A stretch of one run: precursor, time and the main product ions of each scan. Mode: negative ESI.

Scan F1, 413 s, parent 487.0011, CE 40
Peak m/z,abundance
112.985,169
213.873,128
213.910,178
213.949,662
213.986,202
290.990,180
300.992,358
302.987,184
322.995,194
340.987,169
358.997,146
366.986,224
386.991,230
406.995,238
426.998,462
447.005,410
466.993,500
487.003,999

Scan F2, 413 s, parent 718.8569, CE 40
Peak m/z,abundance
60.946,113
74.012,98
111.015,131
121.084,111
215.755,999
215.780,309
278.180,106
300.989,429
366.169,122

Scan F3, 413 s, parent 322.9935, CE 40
Peak m/z,abundance
116.996,200
166.994,137
178.993,140
187.136,185
214.996,227
215.158,298
215.184,419
216.989,456
235.002,231
242.990,123
252.992,134
254.990,234
256.987,143
262.994,340
273.000,112
282.986,505
301.006,118
302.993,999

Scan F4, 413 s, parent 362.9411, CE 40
Peak m/z,abundance
114.988,225
130.983,576
158.978,999
190.994,79
226.966,460
228.992,128
248.213,119
256.987,120
266.989,87
278.990,97
283.003,145
295.195,81
300.982,241
302.992,512
314.993,197
317.177,81
322.991,479
342.994,413

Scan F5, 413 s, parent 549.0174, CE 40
Peak m/z,abundance
59.058,161
67.904,170
83.096,208
175.074,186
216.911,999
216.936,365
216.953,193
248.286,177
278.089,224
300.987,378
488.994,253
509.009,304
513.561,191
529.022,294
549.011,741

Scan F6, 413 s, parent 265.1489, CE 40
Peak m/z,abundance
79.957,45
96.959,625
112.986,58
128.996,26
176.997,29
178.992,145
194.989,27
197.005,48
204.994,42
216.989,305
221.155,126
225.000,58
244.988,270
265.148,999

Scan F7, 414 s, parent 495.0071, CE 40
Peak m/z,abundance
96.948,106
112.984,625
154.975,237
180.993,121
214.122,802
214.149,999
222.962,221
290.952,425
301.001,439
326.988,134
354.987,120
366.986,144
374.993,246
395.001,212
414.996,484
434.999,247
454.998,208
475.009,439

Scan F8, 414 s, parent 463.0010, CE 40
Peak m/z,abundance
102.949,279
112.986,162
146.938,176
152.996,128
190.931,277
213.757,637
213.783,999
266.989,151
290.989,172
301.001,400
338.990,127
362.992,164
383.003,225
395.181,161
402.995,374
422.999,390
443.003,456
462.995,892

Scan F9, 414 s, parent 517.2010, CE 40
Peak m/z,abundance
112.984,999
146.962,43
180.974,89
214.857,192
214.883,197
300.970,60
301.009,89
313.239,712
381.226,756
416.994,46
436.991,64
449.216,44
457.002,48
477.002,93
497.012,70

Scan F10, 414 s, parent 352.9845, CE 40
Peak m/z,abundance
78.958,999
120.962,87
148.957,264
161.024,173
191.073,87
213.908,243
213.934,281
216.946,97
216.992,171
253.052,171
264.994,181
266.987,489
285.127,526
285.211,89
292.990,172
301.007,102
312.997,210
332.988,483

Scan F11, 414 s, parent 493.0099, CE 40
Peak m/z,abundance
112.986,132
214.239,999
300.969,129
301.009,118
323.001,82
324.995,137
326.993,145
344.999,99
352.991,100
364.988,120
378.349,73
384.997,93
392.984,196
412.998,220
432.998,142
452.988,351
472.996,425
493.013,578

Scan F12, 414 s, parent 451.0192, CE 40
Peak m/z,abundance
110.976,597
112.986,473
178.950,266
178.965,333
216.256,745
264.993,273
266.989,472
300.998,570
302.992,309
314.992,541
315.250,296
322.999,346
330.984,258
350.995,604
370.990,797
390.994,999
411.003,807
430.997,973

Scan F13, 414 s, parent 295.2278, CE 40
Peak m/z,abundance
114.989,75
130.983,314
158.978,502
178.993,86
195.141,77
206.989,72
214.103,60
214.129,240
226.968,64
228.989,119
235.001,62
251.202,117
254.990,107
266.985,141
274.998,125
277.185,77
277.221,80
295.232,999

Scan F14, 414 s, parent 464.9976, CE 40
Peak m/z,abundance
96.960,180
215.045,999
268.988,95
288.994,122
290.989,134
300.976,128
301.009,98
308.996,97
316.990,123
324.995,92
326.989,91
374.203,87
376.993,147
385.002,127
397.199,208
404.993,288
424.999,249
444.999,365

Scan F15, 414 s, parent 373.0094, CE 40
Peak m/z,abundance
146.960,388
174.956,647
215.015,279
215.055,228
216.989,393
228.992,188
264.988,305
266.986,996
285.001,243
286.997,229
292.989,240
304.914,561
304.989,227
312.996,459
313.242,279
332.989,750
352.994,999
357.014,397

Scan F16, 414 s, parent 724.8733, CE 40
Peak m/z,abundance
122.061,733
240.976,708
250.286,734
258.306,710
299.009,742
300.979,942
301.013,999
478.482,678

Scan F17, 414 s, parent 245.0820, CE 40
Peak m/z,abundance
215.035,304
230.058,822
245.082,999

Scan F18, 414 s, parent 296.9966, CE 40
Peak m/z,abundance
92.928,35
132.981,34
140.996,42
149.011,68
160.978,66
178.993,37
190.995,53
226.996,34
228.988,248
229.183,46
237.000,29
248.996,164
256.988,306
264.986,37
276.995,353
279.200,41
294.213,21
296.996,999

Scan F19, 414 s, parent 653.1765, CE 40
Peak m/z,abundance
98.922,114
112.985,336
157.839,102
165.792,101
181.926,93
211.813,103
214.029,652
214.056,999
300.975,326
629.437,107

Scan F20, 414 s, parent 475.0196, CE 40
Peak m/z,abundance
274.965,136
300.999,999
328.986,266
338.988,149
354.985,166
374.994,446
394.998,421
407.284,165
414.996,691
432.277,177
434.998,506
454.999,723

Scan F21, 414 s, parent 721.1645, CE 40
Peak m/z,abundance
82.994,76
213.849,237
213.875,999
217.889,66
300.982,291
433.922,65
511.320,62

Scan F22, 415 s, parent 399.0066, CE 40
Peak m/z,abundance
130.993,61
218.040,292
240.992,61
252.992,91
264.992,78
266.990,77
271.001,84
290.992,240
298.998,58
302.989,61
309.989,63
318.990,169
330.986,85
338.995,417
350.993,77
358.992,421
378.998,420
399.003,999

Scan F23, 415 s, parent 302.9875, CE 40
Peak m/z,abundance
92.995,155
116.996,262
166.925,205
166.992,123
178.993,99
214.995,221
215.064,778
216.989,770
226.995,79
235.002,213
242.989,139
248.146,78
252.993,103
254.985,430
262.998,359
282.986,999
283.012,179
301.004,166

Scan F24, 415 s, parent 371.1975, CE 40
Peak m/z,abundance
89.042,77
149.009,144
166.926,72
223.028,303
227.166,119
234.914,43
254.990,48
264.994,83
290.989,58
301.000,97
302.985,152
304.988,135
311.224,44
313.239,321
322.996,46
330.989,163
350.995,243
371.202,999

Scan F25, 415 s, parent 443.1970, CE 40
Peak m/z,abundance
102.956,321
112.986,110
205.162,105
213.794,248
213.820,208
238.930,132
301.007,95
307.112,98
314.992,103
342.988,106
349.171,163
351.186,400
362.987,146
383.000,92
395.180,67
397.191,999
402.993,181
423.000,180

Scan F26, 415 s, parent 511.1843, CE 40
Peak m/z,abundance
102.956,564
112.984,256
146.960,290
174.955,466
205.162,85
214.258,634
238.933,247
300.985,225
306.921,140
349.173,100
351.185,240
397.191,999
431.000,108
443.088,95
443.193,247
450.995,157
471.011,151
491.004,205

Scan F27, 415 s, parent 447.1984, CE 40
Peak m/z,abundance
78.958,45
110.975,68
112.985,67
118.966,45
146.960,474
152.995,110
174.955,999
242.943,386
300.979,65
310.931,76
379.216,49
386.998,43
406.989,53
426.998,69

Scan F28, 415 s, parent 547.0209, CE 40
Peak m/z,abundance
59.013,238
300.991,999
351.801,169
385.925,163
401.018,160
447.009,223
458.993,163
467.014,251
486.991,155
506.996,186
527.013,490

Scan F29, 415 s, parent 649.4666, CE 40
Peak m/z,abundance
73.880,56
87.051,62
109.989,65
214.054,999
214.079,139
300.991,298
313.238,785
369.832,64
383.006,69
649.463,315

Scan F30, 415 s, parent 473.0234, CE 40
Peak m/z,abundance
213.986,215
214.019,486
214.056,999
214.096,297
276.991,273
288.996,193
300.969,260
301.009,252
304.984,207
324.994,196
326.990,231
328.987,264
364.995,274
392.931,266
392.988,633
412.997,773
432.991,879
452.992,823

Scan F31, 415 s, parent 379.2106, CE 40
Peak m/z,abundance
118.965,50
146.960,455
174.955,999
214.998,55
242.943,246
247.131,82
290.985,64
293.213,52
311.223,255
318.987,56
333.205,96
338.994,69
358.992,70
379.209,113

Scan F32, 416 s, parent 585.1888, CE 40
Peak m/z,abundance
112.984,999
180.973,125
248.963,68
300.991,153
313.239,354
381.226,381

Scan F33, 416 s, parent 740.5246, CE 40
Peak m/z,abundance
78.958,500
81.103,106
152.995,594
279.233,999
281.250,564
300.997,473
381.235,119
740.525,522

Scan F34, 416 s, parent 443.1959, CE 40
Peak m/z,abundance
78.958,74
102.956,399
112.985,145
205.162,89
213.810,528
238.931,132
300.990,152
307.114,90
314.994,94
342.984,62
349.170,145
351.186,365
362.994,112
375.099,64
383.001,127
397.191,999
402.993,139
423.001,156

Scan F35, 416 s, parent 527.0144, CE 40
Peak m/z,abundance
107.900,57
213.885,999
300.982,251
340.716,53
427.001,64
446.997,113
467.000,101
487.000,99
507.018,159
527.009,384

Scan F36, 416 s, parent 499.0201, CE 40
Peak m/z,abundance
125.097,194
130.983,152
141.970,138
158.980,531
187.100,254
213.774,165
213.839,298
213.875,999
213.915,307
226.968,310
235.940,147
300.978,190
301.031,147
350.992,220
418.997,231
438.992,202
458.999,282
479.002,309

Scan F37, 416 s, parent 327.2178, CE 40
Peak m/z,abundance
102.948,264
125.097,70
146.938,257
171.104,122
190.928,242
190.994,88
226.995,81
238.995,61
240.989,211
247.001,81
259.001,70
276.992,79
278.986,237
287.019,63
300.997,104
306.987,396
309.210,106
327.218,999

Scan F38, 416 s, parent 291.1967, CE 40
Peak m/z,abundance
86.986,49
112.985,130
154.995,60
166.993,51
187.000,91
202.994,94
204.989,183
219.208,142
223.001,95
230.989,77
240.992,86
242.986,47
250.993,183
263.169,133
270.982,84
271.008,130
273.189,52
291.201,999

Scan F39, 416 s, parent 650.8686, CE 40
Peak m/z,abundance
174.957,688
261.135,428
289.889,469
301.005,999
313.242,717
314.245,679
406.899,480

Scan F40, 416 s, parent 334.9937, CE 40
Peak m/z,abundance
116.995,89
178.993,101
216.911,418
216.992,182
226.992,163
228.989,496
244.987,109
247.001,97
263.166,97
264.993,117
266.986,625
274.997,237
286.996,97
294.986,603
300.986,189
314.993,999
315.197,106
333.204,323

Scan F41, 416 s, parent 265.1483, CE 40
Peak m/z,abundance
79.957,30
96.959,725
112.986,75
178.992,144
204.992,31
214.825,215
214.995,45
216.989,323
221.158,59
225.000,48
244.987,274
245.012,38
265.148,999

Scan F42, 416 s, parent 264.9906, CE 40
Peak m/z,abundance
79.957,48
96.959,999
112.986,71
166.993,41
178.992,188
197.004,54
204.993,62
216.913,104
216.951,41
216.989,481
221.157,67
225.000,100
244.988,410

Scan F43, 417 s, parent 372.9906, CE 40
Peak m/z,abundance
146.961,451
174.955,640
213.963,679
213.989,569
216.993,297
228.991,141
264.993,305
266.986,905
284.996,157
286.996,161
292.990,254
300.983,303
304.914,522
304.988,289
312.996,319
332.989,737
352.993,999
357.020,238

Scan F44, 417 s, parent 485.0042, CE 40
Peak m/z,abundance
112.986,102
178.151,99
213.976,888
214.003,778
235.745,97
300.973,272
308.998,128
374.832,108
376.991,190
404.994,124
423.426,104
424.999,226
445.001,337
465.004,325
484.999,999

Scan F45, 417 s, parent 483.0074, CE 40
Peak m/z,abundance
214.223,999
247.003,72
290.990,81
299.013,72
300.980,249
347.001,66
358.998,101
362.990,114
382.998,123
402.991,196
405.990,62
423.001,253
442.997,191
463.010,267
480.932,69
483.010,495

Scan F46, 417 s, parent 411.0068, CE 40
Peak m/z,abundance
68.995,177
112.985,147
249.175,124
252.990,129
254.988,216
264.991,261
283.000,171
300.971,181
301.012,251
302.991,556
304.986,326
314.990,177
322.997,301
330.987,592
343.254,242
350.994,999
370.992,840
390.990,889

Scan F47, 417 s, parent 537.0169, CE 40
Peak m/z,abundance
112.986,615
152.996,364
280.960,210
300.978,629
309.284,255
352.985,194
373.001,205
388.992,350
390.996,217
436.996,205
439.963,181
456.994,215
476.990,430
496.994,327
517.012,571
537.011,999

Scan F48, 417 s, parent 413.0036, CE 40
Peak m/z,abundance
228.992,149
240.992,172
264.990,91
266.989,98
276.991,140
278.988,131
284.998,117
304.986,88
306.985,170
312.992,97
326.990,119
328.988,97
332.998,113
352.994,409
369.174,101
372.994,395
392.995,323
412.999,999

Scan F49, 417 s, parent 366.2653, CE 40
Peak m/z,abundance
60.889,14
113.153,13
145.019,15
198.004,15
277.257,40
300.996,28
305.249,98
317.994,17
321.248,58
326.993,19
331.231,18
338.271,15
346.996,15
348.258,26
349.238,91
366.265,999

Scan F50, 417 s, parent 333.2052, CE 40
Peak m/z,abundance
96.960,70
112.984,149
193.086,78
214.223,286
214.249,200
216.989,156
252.993,84
263.127,145
264.987,174
265.148,168
266.986,314
272.997,148
292.990,134
301.005,108
304.986,82
312.996,194
315.194,156
333.206,999

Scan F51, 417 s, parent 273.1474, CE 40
Peak m/z,abundance
92.996,22
116.996,33
128.996,21
166.993,39
178.994,32
185.003,43
202.994,21
204.154,25
204.992,53
205.011,40
205.160,152
212.999,37
232.987,127
233.008,46
237.162,19
252.993,235
255.137,24
273.148,999

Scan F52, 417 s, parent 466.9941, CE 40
Peak m/z,abundance
96.960,261
216.990,322
241.851,245
290.993,467
300.995,913
302.989,457
340.988,574
358.996,279
366.988,364
386.995,743
406.999,867
427.000,910
447.007,999

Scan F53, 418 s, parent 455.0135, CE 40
Peak m/z,abundance
112.985,292
114.990,108
214.061,999
250.969,62
290.989,122
300.976,164
301.017,102
326.990,195
328.987,63
354.986,153
366.988,69
374.986,261
386.995,72
387.259,125
394.993,265
414.991,347
421.355,62
434.996,312

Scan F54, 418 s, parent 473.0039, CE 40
Peak m/z,abundance
83.935,62
97.870,64
99.939,73
112.986,71
214.252,999
300.966,138
301.008,185
313.110,66
326.987,90
352.998,81
364.989,174
385.013,69
392.988,218
412.996,280
432.992,312
452.994,316
473.000,798

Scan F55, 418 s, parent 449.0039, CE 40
Peak m/z,abundance
78.958,157
112.985,817
152.997,231
213.767,161
213.792,999
216.992,82
240.992,83
300.997,335
302.988,126
313.239,946
340.990,113
349.003,92
368.990,207
381.227,832
388.995,334
408.990,350
429.003,353
449.002,727

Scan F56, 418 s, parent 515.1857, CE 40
Peak m/z,abundance
112.985,86
146.960,432
174.955,999
214.014,163
242.943,471
300.989,58
310.931,144
379.208,55
495.009,45

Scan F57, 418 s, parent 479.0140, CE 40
Peak m/z,abundance
51.939,256
138.152,261
301.002,999
314.998,255
352.987,396
370.991,294
378.990,333
398.996,330
419.000,725
438.989,493
459.008,746

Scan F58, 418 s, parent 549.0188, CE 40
Peak m/z,abundance
83.036,48
124.991,47
213.851,82
213.872,999
268.987,55
300.999,268
469.004,58
509.014,82
529.015,115
549.016,199

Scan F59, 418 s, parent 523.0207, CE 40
Peak m/z,abundance
112.984,356
114.990,95
214.166,999
214.192,228
250.967,94
283.201,82
300.981,257
376.986,97
378.984,137
398.990,127
462.998,177
483.005,138
503.008,168

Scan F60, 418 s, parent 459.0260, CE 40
Peak m/z,abundance
214.142,839
214.182,865
214.222,307
233.023,187
262.996,218
264.996,188
300.999,548
302.992,290
338.992,339
350.991,408
352.987,261
354.993,200
372.118,198
378.991,236
390.986,205
398.997,672
419.002,623
438.996,999

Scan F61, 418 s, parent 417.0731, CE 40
Peak m/z,abundance
96.960,114
214.171,270
214.197,604
240.992,114
288.992,110
290.986,330
300.976,173
309.000,99
316.988,134
326.990,121
328.990,188
336.996,142
356.988,351
368.064,147
373.242,106
376.994,451
397.003,518
399.062,999

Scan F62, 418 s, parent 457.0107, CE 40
Peak m/z,abundance
92.995,138
132.054,118
135.035,128
174.957,278
240.993,178
250.998,154
266.991,129
288.991,149
300.971,278
301.011,283
348.997,135
356.992,200
376.995,509
396.996,356
416.996,438
437.005,564
457.009,999

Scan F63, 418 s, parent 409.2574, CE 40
Peak m/z,abundance
57.034,145
152.997,128
185.154,300
197.157,157
213.185,215
214.171,792
252.992,101
290.990,98
301.002,186
302.992,131
321.001,103
329.001,102
340.991,159
341.270,615
349.004,179
368.988,336
388.998,358
409.258,999

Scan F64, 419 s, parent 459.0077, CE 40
Peak m/z,abundance
93.934,81
112.978,81
215.205,999
300.969,122
301.002,143
302.990,99
314.991,144
332.999,86
338.989,84
350.990,97
352.988,158
359.003,127
379.000,106
390.987,86
399.001,161
418.983,149
439.003,308
459.004,623

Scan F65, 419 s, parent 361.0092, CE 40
Peak m/z,abundance
89.023,604
112.986,119
157.011,579
204.991,178
217.982,501
224.999,144
252.987,437
254.990,290
266.988,130
272.999,268
280.987,192
290.991,246
292.990,136
293.183,125
300.993,581
312.992,113
320.996,714
340.992,999

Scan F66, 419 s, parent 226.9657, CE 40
Peak m/z,abundance
86.993,42
102.989,97
114.988,161
130.983,843
140.996,103
142.992,109
158.978,999
163.000,84
176.997,41
178.992,187
181.073,56
183.141,42
187.001,40
206.990,186
207.009,66
209.120,54

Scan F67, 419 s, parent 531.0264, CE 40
Peak m/z,abundance
85.042,80
103.882,95
134.041,91
146.938,124
159.107,93
190.929,162
213.810,540
213.836,999
301.003,352
362.987,120
395.179,105
451.000,100
460.444,82
471.002,192
487.287,101
491.009,139
511.010,184
511.299,101

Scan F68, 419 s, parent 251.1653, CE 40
Peak m/z,abundance
112.984,167
114.989,185
116.996,67
182.990,80
190.994,72
195.141,68
202.993,108
207.105,31
207.141,30
210.982,39
211.000,120
219.804,99
219.830,51
223.170,149
230.987,49
231.009,138
233.157,70
251.165,999

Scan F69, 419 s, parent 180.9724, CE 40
Peak m/z,abundance
112.985,999

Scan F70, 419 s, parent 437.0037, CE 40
Peak m/z,abundance
136.933,98
146.962,109
164.927,459
174.957,194
215.220,684
215.246,273
232.917,138
252.991,101
288.994,87
290.988,193
300.989,333
328.989,98
336.992,123
356.996,282
376.986,418
396.990,549
416.994,426
437.002,999

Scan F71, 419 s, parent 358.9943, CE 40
Peak m/z,abundance
79.956,673
112.985,146
154.996,121
192.992,103
202.995,173
240.992,165
242.990,111
250.995,159
252.993,217
254.989,101
259.004,106
271.002,135
278.989,100
290.985,861
292.988,105
300.989,348
318.987,740
338.994,999

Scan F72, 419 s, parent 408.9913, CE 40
Peak m/z,abundance
57.034,149
152.997,140
169.124,113
185.154,479
197.158,191
213.188,259
215.012,522
215.038,322
252.993,186
300.985,171
302.992,215
321.002,150
329.000,155
340.990,216
341.271,999
349.000,221
368.988,492
388.996,505

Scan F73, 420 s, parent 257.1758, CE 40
Peak m/z,abundance
92.995,48
108.990,19
140.996,55
142.993,22
144.943,23
188.998,35
190.994,52
195.175,412
197.004,30
209.004,40
214.979,209
216.990,87
217.012,25
228.991,38
236.999,74
239.165,448
257.176,999

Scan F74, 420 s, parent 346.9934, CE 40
Peak m/z,abundance
92.995,35
190.994,39
214.271,463
218.989,31
223.001,32
228.991,36
238.995,63
240.989,168
259.001,48
266.991,41
278.991,197
279.158,316
286.998,82
298.996,46
300.987,130
306.987,343
326.993,358
346.992,999

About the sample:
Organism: Triticum aestivum
Instrument: Thermo Q Exactive HF-X Orbitrap
Study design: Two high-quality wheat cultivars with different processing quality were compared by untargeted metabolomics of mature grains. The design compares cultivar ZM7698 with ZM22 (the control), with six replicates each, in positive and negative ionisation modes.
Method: negative polarity, C18
Extract: 80% methanol
Strain: Zhoumai 22
Material: grain
Run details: cultivar: ZM22
Dataset: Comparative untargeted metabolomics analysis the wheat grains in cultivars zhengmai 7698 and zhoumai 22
